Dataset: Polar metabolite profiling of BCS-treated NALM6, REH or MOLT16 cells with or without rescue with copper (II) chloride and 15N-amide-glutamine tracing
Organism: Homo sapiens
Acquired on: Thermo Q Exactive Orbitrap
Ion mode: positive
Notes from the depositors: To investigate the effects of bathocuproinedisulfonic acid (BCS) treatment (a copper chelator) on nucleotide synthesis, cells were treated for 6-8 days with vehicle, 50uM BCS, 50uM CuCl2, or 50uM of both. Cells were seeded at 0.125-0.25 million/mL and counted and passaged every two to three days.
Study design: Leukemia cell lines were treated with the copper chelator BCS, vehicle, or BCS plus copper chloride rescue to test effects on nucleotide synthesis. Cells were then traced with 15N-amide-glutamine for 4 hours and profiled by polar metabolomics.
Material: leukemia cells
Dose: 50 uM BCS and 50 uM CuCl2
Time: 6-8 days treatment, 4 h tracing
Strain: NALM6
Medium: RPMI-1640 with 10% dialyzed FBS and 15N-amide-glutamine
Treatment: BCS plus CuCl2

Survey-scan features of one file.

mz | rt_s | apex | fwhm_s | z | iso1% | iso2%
257.026 | 469 | 2.5e5 | 16 | - | - | -
426.123 | 469 | 2.1e5 | 29 | - | - | -
231.061 | 469 | 1.2e5 | 27 | - | - | -
297.133 | 469 | 9.1e4 | 40 | - | - | -
214.180 | 469 | 8.8e4 | 50 | - | - | -
129.066 | 469 | 8.1e4 | 16 | - | - | -
296.096 | 471 | 5.2e5 | 81 | - | - | -
317.096 | 471 | 3.4e5 | 29 | - | - | -
299.086 | 471 | 1.7e5 | 28 | - | - | -
334.052 | 471 | 9.9e4 | 15 | - | - | -
252.008 | 471 | 9.4e4 | 28 | - | - | -
734.565 | 471 | 8.0e4 | 21 | - | - | -
226.075 | 471 | 7.4e4 | 21 | - | - | -
222.097 | 472 | 8.4e5 | 47 | 1 | 10 | -
231.030 | 472 | 5.2e5 | 31 | - | - | -
89.035 | 472 | 4.2e5 | 21 | - | - | -
201.087 | 472 | 3.4e5 | 22 | - | - | -
329.046 | 472 | 2.9e5 | 25 | - | - | -
126.055 | 472 | 2.3e5 | 40 | - | - | -
415.154 | 472 | 1.2e5 | 18 | - | - | -
183.077 | 472 | 9.3e4 | 31 | - | - | -
352.086 | 472 | 7.6e4 | 13 | - | - | -
162.040 | 474 | 6.7e5 | 66 | - | - | -
290.086 | 474 | 3.3e5 | 28 | - | - | -
230.113 | 474 | 3.3e5 | 21 | - | - | -
319.112 | 474 | 2.8e5 | 22 | - | - | -
213.123 | 474 | 1.2e5 | 44 | - | - | -
345.091 | 474 | 1.1e5 | 22 | - | - | -
371.091 | 474 | 1.1e5 | 31 | - | - | -
312.113 | 474 | 9.1e4 | 35 | - | - | -
198.149 | 474 | 8.7e4 | 53 | - | - | -
401.067 | 474 | 8.7e4 | 13 | - | - | -
269.098 | 475 | 7.5e5 | 107 | - | - | -
246.000 | 475 | 6.4e5 | 31 | - | - | -
252.107 | 475 | 4.0e5 | 47 | - | - | -
380.146 | 475 | 1.4e5 | 12 | - | - | -
110.024 | 475 | 9.0e4 | 27 | - | - | -
210.049 | 475 | 8.2e4 | 16 | - | - | -
327.080 | 475 | 7.8e4 | 13 | - | - | -
379.085 | 477 | 1.6e5 | 19 | - | - | -
243.097 | 477 | 1.4e5 | 65 | - | - | -
190.050 | 477 | 1.2e5 | 59 | - | - | -
232.031 | 477 | 1.2e5 | 25 | - | - | -
138.091 | 477 | 9.4e4 | 29 | - | - | -
317.046 | 477 | 8.9e4 | 15 | - | - | -
186.040 | 477 | 8.5e4 | 25 | - | - | -
142.123 | 477 | 7.8e4 | 40 | - | - | -
359.107 | 478 | 7.5e5 | 18 | 1 | 17 | -
236.014 | 478 | 5.3e5 | 31 | - | - | -
387.121 | 478 | 2.6e5 | 15 | - | - | -
385.127 | 478 | 2.3e5 | 16 | - | - | -
222.061 | 478 | 1.7e5 | 25 | - | - | -
390.101 | 478 | 9.7e4 | 29 | - | - | -
205.082 | 480 | 3.4e5 | 16 | - | - | -
287.086 | 480 | 2.3e5 | 62 | - | - | -
237.108 | 480 | 2.3e5 | 28 | - | - | -
198.089 | 480 | 1.7e5 | 13 | - | - | -
212.055 | 480 | 1.6e5 | 38 | - | - | -
259.091 | 480 | 1.5e5 | 37 | - | - | -
138.076 | 480 | 1.1e5 | 44 | - | - | -
282.057 | 480 | 8.3e4 | 15 | - | - | -
375.088 | 480 | 7.6e4 | 13 | - | - | -
144.066 | 481 | 6.3e5 | 40 | - | - | -
253.103 | 481 | 3.9e5 | 65 | - | - | -
347.106 | 481 | 3.4e5 | 25 | - | - | -
209.049 | 481 | 2.5e5 | 40 | - | - | -
188.056 | 481 | 2.3e5 | 26 | - | - | -
380.166 | 481 | 1.7e5 | 68 | - | - | -
296.071 | 481 | 1.6e5 | 25 | - | - | -
380.117 | 481 | 9.9e4 | 25 | - | - | -
176.092 | 481 | 9.4e4 | 49 | - | - | -
362.085 | 481 | 9.1e4 | 7 | - | - | -
355.097 | 481 | 8.5e4 | 12 | - | - | -
334.075 | 481 | 7.4e4 | 24 | - | - | -
440.942 | 481 | 7.4e4 | 25 | - | - | -
245.125 | 483 | 4.0e5 | 16 | - | - | -
146.081 | 483 | 1.8e5 | 21 | - | - | -
270.102 | 483 | 1.6e5 | 69 | - | - | -
276.194 | 483 | 1.5e5 | 85 | - | - | -
163.080 | 483 | 9.9e4 | 22 | - | - | -
90.091 | 483 | 8.9e4 | 34 | - | - | -
251.987 | 483 | 8.5e4 | 24 | - | - | -
219.057 | 483 | 8.3e4 | 24 | - | - | -
329.060 | 484 | 5.7e5 | 12 | - | - | -
261.107 | 484 | 5.5e5 | 13 | - | - | -
348.091 | 484 | 4.5e5 | 22 | - | - | -
351.042 | 484 | 2.6e5 | 10 | - | - | -
370.072 | 484 | 2.1e5 | 18 | - | - | -
403.096 | 484 | 1.7e5 | 38 | - | - | -
244.128 | 484 | 1.3e5 | 13 | - | - | -
117.018 | 484 | 1.1e5 | 35 | - | - | -
367.133 | 484 | 9.6e4 | 21 | - | - | -
597.970 | 484 | 9.3e4 | 9 | - | - | -
417.112 | 484 | 8.8e4 | 18 | - | - | -
415.080 | 484 | 8.7e4 | 16 | - | - | -
360.091 | 484 | 7.9e4 | 12 | - | - | -
245.076 | 486 | 6.2e5 | 22 | - | - | -
164.067 | 486 | 1.7e5 | 57 | - | - | -
74.024 | 486 | 1.6e5 | 25 | - | - | -
286.102 | 486 | 1.5e5 | 15 | - | - | -
